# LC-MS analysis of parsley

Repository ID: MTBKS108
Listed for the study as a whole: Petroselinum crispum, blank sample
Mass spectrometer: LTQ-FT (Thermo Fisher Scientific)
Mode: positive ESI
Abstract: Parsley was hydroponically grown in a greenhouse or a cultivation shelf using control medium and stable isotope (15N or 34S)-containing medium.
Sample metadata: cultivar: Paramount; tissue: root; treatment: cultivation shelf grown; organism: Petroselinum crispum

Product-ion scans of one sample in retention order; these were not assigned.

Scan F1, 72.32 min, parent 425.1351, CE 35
#ProductMz	Intensity
416.909	23.1
408.356	70.6
407.280	100.0
397.238	9.2
396.032	12.4
394.428	7.8
390.388	13.9
383.193	6.6
382.247	8.7
381.376	24.9
379.292	19.7
375.308	5.9
367.163	24.4
365.056	31.1
356.671	6.1
354.402	22.6
351.102	15.1
341.176	13.3
333.268	7.6
326.301	6.4
323.399	11.0
317.248	8.6
311.345	11.5
310.296	7.0
306.269	6.0
297.240	6.2
276.214	6.1
264.102	7.9
263.297	9.1
244.073	8.0
237.260	10.5
235.157	8.3
223.924	7.1
211.063	10.4
183.999	11.6
182.894	10.1

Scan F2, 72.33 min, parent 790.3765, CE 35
#ProductMz	Intensity
778.171	9.8
774.476	70.1
773.540	100.0
772.919	13.1
772.315	12.5
763.190	8.4
758.599	15.8
732.227	22.8
693.815	14.4
687.794	8.1
658.839	7.9
655.733	35.5
631.326	13.1
628.606	12.6
615.644	13.2
588.537	13.2
580.609	15.9
569.744	13.0
568.525	8.6
554.200	9.6
533.263	74.3
527.472	8.6
444.229	8.1
432.340	11.9
425.856	10.5
418.267	9.3
412.479	8.6
396.387	9.1
380.149	8.3
375.162	8.4
362.307	11.1
326.934	8.5
322.909	9.7
300.732	11.7
288.359	8.5
284.012	9.4

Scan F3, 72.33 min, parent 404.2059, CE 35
#ProductMz	Intensity
388.263	96.1
387.381	100.0
386.778	52.0
377.397	6.7
376.364	11.3
370.350	8.1
369.304	11.4
359.287	7.2
358.329	6.4
341.257	5.8
275.282	13.6
274.206	5.9
234.089	5.0
225.170	4.5
212.067	9.5
211.130	8.5

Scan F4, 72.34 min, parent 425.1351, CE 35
#ProductMz	Intensity
416.323	9.1
408.385	63.3
407.348	100.0
404.890	14.7
402.760	13.4
397.386	7.4
395.486	8.6
394.106	16.4
393.414	6.9
390.268	9.1
389.442	6.9
382.438	15.1
381.388	54.4
380.222	9.4
379.242	22.6
365.237	25.9
364.393	5.9
362.252	13.0
326.815	6.1
318.932	7.9
297.124	11.1
293.212	11.6
289.274	10.5
285.152	7.3
282.352	7.4
269.122	5.8
266.983	6.9
263.035	9.0
252.985	17.3
251.091	13.5
239.257	6.6
237.088	8.0
202.254	6.6
192.985	6.3
184.954	6.8
183.059	14.7

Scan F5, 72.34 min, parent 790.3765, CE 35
#ProductMz	Intensity
785.882	19.5
775.539	17.4
774.708	57.1
773.905	100.0
769.637	18.6
768.783	18.5
747.812	7.8
740.471	9.0
731.839	13.6
730.801	9.9
730.022	8.6
727.395	10.0
704.567	15.2
662.592	9.2
660.260	27.4
656.385	8.8
646.127	13.0
645.242	9.9
638.781	10.0
622.764	9.7
592.529	18.1
548.540	9.3
546.384	10.6
545.327	10.6
534.566	22.2
533.567	28.3
531.409	12.3
515.740	16.2
481.203	7.4
444.247	15.3
419.384	7.9
400.327	8.0
387.348	11.5
336.341	11.8
335.140	9.9
296.765	8.5

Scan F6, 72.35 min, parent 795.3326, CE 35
#ProductMz	Intensity
777.544	32.5
772.869	20.0
763.286	28.9
753.118	13.7
751.836	32.6
748.823	11.6
737.620	17.3
734.910	19.6
733.932	19.6
727.563	16.8
720.430	13.4
693.706	16.8
675.582	15.4
666.414	24.5
664.784	15.7
662.597	16.1
657.427	13.8
634.392	15.4
620.788	13.3
619.510	15.7
618.821	15.6
611.331	13.8
602.489	28.9
593.584	14.6
591.397	18.0
584.186	12.2
530.999	19.5
527.215	14.1
516.378	11.3
411.713	12.1
409.233	100.0
398.390	13.7
360.271	11.9
338.379	15.3
337.291	21.6
297.962	11.7

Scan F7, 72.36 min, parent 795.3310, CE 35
#ProductMz	Intensity
778.702	28.1
777.634	27.9
776.823	30.6
775.978	26.9
774.665	23.0
771.689	45.8
765.233	19.2
759.523	100.0
752.470	15.1
751.562	40.6
750.134	25.5
737.867	19.2
733.208	22.5
719.927	16.1
700.250	17.4
675.605	15.9
665.200	16.3
664.068	29.3
659.720	19.9
648.455	17.2
617.663	13.1
602.906	29.3
600.636	28.0
597.263	19.7
555.462	20.7
554.324	16.5
525.221	19.2
492.246	30.3
490.426	30.9
471.276	14.3
444.201	20.0
417.159	14.8
409.301	69.4
405.354	15.6
384.263	19.8
359.154	15.1

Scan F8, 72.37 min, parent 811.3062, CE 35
#ProductMz	Intensity
795.970	42.9
795.330	100.0
794.313	43.5
784.508	22.1
781.611	22.0
780.709	22.0
777.777	16.2
776.651	21.8
768.779	16.0
767.348	19.8
754.165	37.9
752.865	17.3
730.781	13.1
715.307	19.1
711.561	13.6
698.082	22.3
680.729	14.4
670.563	21.8
651.263	14.4
639.257	14.8
631.791	22.0
625.817	16.5
623.223	13.2
619.471	30.4
608.280	12.3
599.731	25.3
578.550	15.4
570.246	52.2
522.525	16.2
487.227	13.4
485.114	18.1
427.398	15.7
426.169	25.8
423.153	15.0
322.390	19.1
283.273	13.1

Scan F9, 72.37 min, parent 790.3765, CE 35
#ProductMz	Intensity
774.690	77.5
773.908	100.0
762.203	15.2
756.363	13.6
751.665	20.7
746.029	12.7
723.790	9.5
688.939	20.2
679.467	7.5
663.496	11.3
646.652	11.2
641.706	7.6
639.760	8.0
637.466	17.2
611.301	8.5
600.363	10.4
592.477	10.3
568.703	14.6
545.463	7.9
537.362	11.5
534.235	10.0
533.406	43.2
529.734	9.3
527.582	8.9
518.569	8.7
485.523	16.4
435.224	8.5
416.403	7.1
404.357	19.6
388.072	9.5
371.460	9.0
354.311	7.1
336.275	11.0
320.207	14.0
308.008	7.3
291.216	11.0

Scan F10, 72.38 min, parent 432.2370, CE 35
#ProductMz	Intensity
414.338	6.3
387.307	100.0
369.276	7.8
281.071	12.5
267.165	6.1
263.061	4.2

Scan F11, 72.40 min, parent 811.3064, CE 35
#ProductMz	Intensity
796.817	20.2
795.905	27.0
795.157	100.0
794.274	71.3
786.614	17.7
785.769	17.7
780.639	31.3
777.804	31.9
769.741	16.0
752.543	20.7
750.753	13.3
746.313	23.4
724.331	23.4
715.559	20.0
712.573	12.5
710.336	40.5
701.696	27.7
691.300	22.8
683.243	15.7
676.620	28.5
666.657	14.3
655.397	18.7
613.023	15.3
597.646	14.4
590.601	13.5
579.283	20.0
554.920	17.6
518.128	20.9
468.485	12.2
459.685	23.8
427.483	54.3
395.374	14.4
381.453	19.0
339.206	20.1
267.042	13.9
233.876	12.8

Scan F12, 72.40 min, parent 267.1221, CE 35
#ProductMz	Intensity
249.158	26.8
239.166	6.4
220.998	17.8
146.900	26.6
143.844	4.0
128.928	18.5
120.991	100.0
110.955	7.7
105.008	27.0
93.024	9.7
90.991	5.3

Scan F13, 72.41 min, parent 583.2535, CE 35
#ProductMz	Intensity
568.363	12.9
567.442	4.5
566.386	24.7
565.461	17.5
555.537	4.6
523.496	4.9
415.337	4.4
343.214	100.0
283.195	7.8
251.080	8.4

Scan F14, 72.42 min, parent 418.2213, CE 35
#ProductMz	Intensity
400.436	4.6
387.110	100.0
369.218	6.0
281.102	6.4

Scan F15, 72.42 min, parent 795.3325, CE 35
#ProductMz	Intensity
787.818	28.2
778.482	100.0
777.559	46.8
759.619	21.5
753.458	19.3
750.016	28.8
748.274	9.6
721.250	19.8
712.491	17.3
698.710	22.9
693.539	7.1
680.311	11.1
667.481	20.0
666.428	7.8
658.882	12.6
657.853	8.2
649.805	16.8
640.244	10.2
608.110	9.0
592.178	11.4
590.714	14.8
554.383	16.1
523.076	7.6
493.467	7.9
482.049	14.1
439.419	6.9
433.304	6.9
428.833	21.4
427.267	7.7
422.948	9.1
422.293	20.9
410.465	52.9
409.290	60.0
399.257	16.7
315.245	8.0
291.292	10.3

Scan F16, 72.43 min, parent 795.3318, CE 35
#ProductMz	Intensity
781.317	10.9
778.496	32.2
777.760	61.5
767.951	10.4
759.940	21.5
752.326	18.6
739.757	20.3
735.589	22.7
721.240	9.0
719.875	12.5
716.478	27.5
707.307	12.5
703.239	13.0
692.261	33.5
675.339	35.7
667.575	24.0
666.627	33.1
663.345	15.1
649.396	16.0
626.821	31.9
616.755	20.5
567.413	11.2
554.570	15.3
546.529	21.5
532.156	12.0
505.387	42.1
499.484	12.3
480.356	13.2
425.283	12.5
419.309	9.8
409.255	100.0
402.204	10.1
389.184	9.8
310.152	17.4
299.142	8.4
274.921	10.7

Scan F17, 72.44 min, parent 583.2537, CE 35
#ProductMz	Intensity
568.370	12.4
567.395	4.4
566.344	28.1
565.362	16.2
555.475	4.5
523.349	4.3
343.175	100.0
283.160	9.4
251.222	7.6

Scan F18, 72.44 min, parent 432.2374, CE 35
#ProductMz	Intensity
414.432	4.7
387.153	100.0
369.281	7.9
281.035	10.2
267.115	4.4

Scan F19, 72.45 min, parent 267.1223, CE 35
#ProductMz	Intensity
249.160	26.8
239.049	7.5
231.146	5.9
221.093	10.8
147.041	27.5
144.091	6.0
129.036	15.9
120.976	100.0
111.040	7.0
104.980	26.0
93.033	8.8
90.963	6.1

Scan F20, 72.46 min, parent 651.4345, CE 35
#ProductMz	Intensity
633.534	100.0
519.191	18.5
271.158	35.4

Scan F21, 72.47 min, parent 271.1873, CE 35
#ProductMz	Intensity
253.140	100.0
235.146	10.5
229.150	6.2
225.187	8.1
203.035	8.8
193.165	4.7
185.083	4.2
181.048	5.2
152.932	11.5

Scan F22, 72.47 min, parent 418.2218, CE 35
#ProductMz	Intensity
387.130	100.0
369.186	6.2
281.075	6.7

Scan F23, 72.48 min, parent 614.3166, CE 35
#ProductMz	Intensity
599.672	39.0
597.275	20.9
596.330	59.7
595.454	86.1
590.675	8.9
585.811	11.9
583.313	13.3
582.406	47.8
581.461	100.0
578.391	11.7
572.672	9.0
567.414	23.9
564.534	32.4
559.293	10.7
553.834	35.3
550.371	24.4
535.415	11.1
533.235	12.8
531.596	9.4
502.279	8.9
485.252	20.3
484.570	13.2
476.344	8.7
475.258	15.3
469.054	9.7
456.172	12.2
450.346	13.9
441.335	15.7
392.387	12.5
378.080	8.9
370.294	16.1
342.998	9.1
338.190	10.4
337.214	8.9
249.841	10.0
204.162	9.2

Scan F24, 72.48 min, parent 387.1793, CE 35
#ProductMz	Intensity
372.215	89.8
371.230	82.6
370.333	12.4
361.352	28.4
354.278	18.5
353.280	7.5
345.266	7.6
343.248	6.4
323.377	8.4
283.114	31.1
282.115	67.5
281.111	29.7
267.249	11.9
266.156	30.7
265.150	40.0
263.960	43.2
262.924	23.5
247.018	11.2
246.167	9.2
235.124	7.2
234.102	11.0
225.203	9.6
197.155	6.6
196.132	33.6
184.047	38.5
177.103	6.5
158.873	100.0
145.907	6.5
144.842	19.1
142.084	18.7
138.051	8.6
137.056	9.0
130.037	37.4
128.006	20.1
127.009	42.3
119.011	32.9

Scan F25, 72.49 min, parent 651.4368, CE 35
#ProductMz	Intensity
633.582	100.0
519.121	29.0
439.475	5.2
271.168	39.3

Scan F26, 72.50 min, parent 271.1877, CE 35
#ProductMz	Intensity
262.187	5.6
254.074	8.7
253.139	100.0
243.102	32.4
235.219	21.1
229.274	18.8
225.176	21.4
215.078	6.5
213.008	4.4
211.086	4.9
203.092	12.3
201.199	7.7
193.160	8.5
189.164	8.2
182.914	4.1
181.031	4.3
179.122	6.1
157.136	9.8
153.060	32.8
147.123	4.2
145.001	6.4
143.087	7.6

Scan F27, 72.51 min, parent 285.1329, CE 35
#ProductMz	Intensity
276.111	5.9
268.185	15.1
267.203	100.0
266.228	14.5
256.736	4.9
253.220	5.2
250.159	8.1
249.098	15.2
242.298	7.0
239.171	6.8
230.990	11.0
225.115	6.8
207.213	5.2
197.071	4.0
189.162	4.0
186.175	6.3
165.085	31.1
155.054	4.2
147.040	6.9
128.915	5.1
123.153	4.2

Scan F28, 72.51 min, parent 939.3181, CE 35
#ProductMz	Intensity
921.553	38.3
920.587	100.0
916.283	36.5
908.797	44.9
902.439	36.7
894.931	28.3
867.740	29.4
858.561	35.2
850.465	77.2
826.293	14.9
808.650	15.1
807.368	29.9
800.295	66.7
784.336	19.5
779.241	18.1
773.202	25.1
772.349	22.1
771.667	17.3
762.495	26.7
748.526	26.3
744.386	30.7
681.609	22.8
651.879	31.3
634.432	64.6
632.471	16.1
625.322	19.3
595.464	28.1
585.542	51.3
584.359	21.1
554.394	40.7
539.381	26.9
518.899	23.0
504.399	38.0
483.694	18.1
431.243	15.5
387.298	20.3

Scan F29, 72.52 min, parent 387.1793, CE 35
#ProductMz	Intensity
380.407	6.7
374.389	5.4
372.386	99.2
371.238	76.1
370.001	5.0
361.317	16.0
354.240	13.9
344.395	8.2
343.223	6.1
323.309	9.2
283.111	20.8
282.228	27.1
281.124	8.5
267.147	11.6
265.986	12.1
265.076	21.5
264.096	12.0
263.163	5.0
260.279	17.8
235.191	8.8
234.096	6.5
233.213	4.8
232.165	5.5
225.067	9.6
196.077	16.8
195.247	5.4
184.124	25.4
159.026	100.0
144.988	4.9
142.040	7.4
137.057	5.2
130.077	32.8
127.998	8.4
126.961	20.3
120.051	5.8
119.000	15.5

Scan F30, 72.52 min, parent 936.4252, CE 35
#ProductMz	Intensity
919.279	21.1
918.251	100.0
912.807	33.0
908.864	12.9
900.500	29.9
891.359	18.5
873.957	31.0
872.385	16.1
857.599	22.0
807.628	12.5
806.293	13.7
782.231	31.6
769.423	19.1
763.751	11.4
757.681	12.2
746.221	12.2
742.395	35.1
739.091	13.0
726.033	24.2
693.358	27.0
692.421	18.0
672.361	17.8
660.509	20.1
654.177	11.9
642.178	13.9
610.202	19.0
601.903	19.4
597.802	40.5
581.848	19.7
573.510	36.5
552.580	15.7
549.646	38.0
540.198	33.0
536.930	12.6
535.555	12.2
400.397	19.8

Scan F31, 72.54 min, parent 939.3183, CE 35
#ProductMz	Intensity
924.713	59.2
921.359	85.6
903.222	46.9
894.938	57.0
817.119	29.4
815.488	21.4
810.620	37.5
809.560	50.1
800.107	100.0
792.442	85.4
791.417	74.8
789.651	30.4
784.223	57.6
777.313	49.4
775.648	21.4
773.433	49.5
757.736	21.4
747.312	29.9
745.384	63.8
724.616	39.3
717.193	30.2
696.337	36.3
663.380	21.9
651.253	39.2
617.331	22.6
598.560	27.2
583.144	34.3
578.063	26.6
531.961	45.7
524.225	25.6
514.961	23.8
510.287	22.2
432.464	25.2
419.346	32.6
371.130	30.2
365.198	71.7

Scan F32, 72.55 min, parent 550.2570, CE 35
#ProductMz	Intensity
533.318	4.4
476.250	6.2
475.222	7.8
422.176	7.4
421.116	12.7
404.264	75.6
403.267	100.0

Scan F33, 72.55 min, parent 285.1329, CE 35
#ProductMz	Intensity
268.196	12.9
267.220	100.0
266.304	18.2
257.243	7.8
250.281	5.2
249.258	19.2
243.243	6.7
238.912	7.3
231.050	9.0
225.141	9.8
223.107	4.3
197.003	4.3
195.108	4.1
186.017	4.7
169.147	4.5
164.964	23.2
160.962	5.4
129.088	4.5

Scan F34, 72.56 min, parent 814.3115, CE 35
#ProductMz	Intensity
799.186	27.3
796.592	100.0
795.597	65.0
784.118	14.9
779.729	15.0
778.373	9.9
770.703	18.1
769.639	11.2
768.116	11.8
758.120	28.0
755.817	11.6
750.651	9.9
736.607	9.6
722.392	15.7
687.453	13.5
685.496	44.1
675.050	9.3
668.763	11.0
667.254	12.4
649.504	9.3
644.852	12.9
636.400	30.6
627.774	15.9
619.501	21.9
609.610	10.6
607.578	34.9
597.430	12.9
595.333	12.8
572.477	45.7
553.382	10.0
476.491	10.5
444.150	14.5
409.214	16.9
391.094	40.3
333.335	13.6
259.167	10.3

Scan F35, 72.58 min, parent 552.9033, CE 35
#ProductMz	Intensity
535.331	5.3
534.270	18.3
477.310	8.2
476.228	5.6
423.214	10.9
406.391	17.6
405.328	100.0
404.426	31.4
403.226	18.8

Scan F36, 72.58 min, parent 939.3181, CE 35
#ProductMz	Intensity
922.602	71.3
921.542	100.0
911.552	16.1
896.489	14.0
858.550	35.5
837.898	11.2
828.918	11.7
828.243	27.2
807.194	20.6
801.601	12.9
794.746	26.0
789.438	18.5
760.971	14.1
753.285	29.3
730.006	10.5
700.873	12.8
698.204	12.8
684.260	12.3
680.288	9.7
676.175	25.1
662.715	11.5
654.461	12.2
651.647	11.6
637.260	16.6
634.257	19.8
627.269	21.5
620.477	11.0
603.515	14.3
596.014	18.5
553.443	20.3
529.398	25.8
514.348	19.5
472.730	22.0
426.339	14.3
379.152	18.5
339.173	26.6

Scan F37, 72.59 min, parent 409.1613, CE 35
#ProductMz	Intensity
392.398	50.1
391.275	39.7
379.144	8.7
374.369	7.3
373.331	18.7
363.279	4.3
350.285	6.2
349.231	9.8
290.211	13.6
289.089	100.0
229.137	12.4
182.176	16.6

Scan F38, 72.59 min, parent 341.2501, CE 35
#ProductMz	Intensity
323.251	100.0
247.203	4.8
135.051	4.2

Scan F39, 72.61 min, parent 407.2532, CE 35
#ProductMz	Intensity
390.362	49.0
389.256	65.7
372.289	33.2
371.291	100.0
362.321	5.0
347.385	7.3
326.283	10.4
278.272	4.4
260.224	11.6

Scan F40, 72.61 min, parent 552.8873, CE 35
#ProductMz	Intensity
543.699	4.7
535.360	8.1
534.330	15.1
477.360	7.3
423.185	15.6
406.384	17.9
405.357	100.0
403.326	17.7
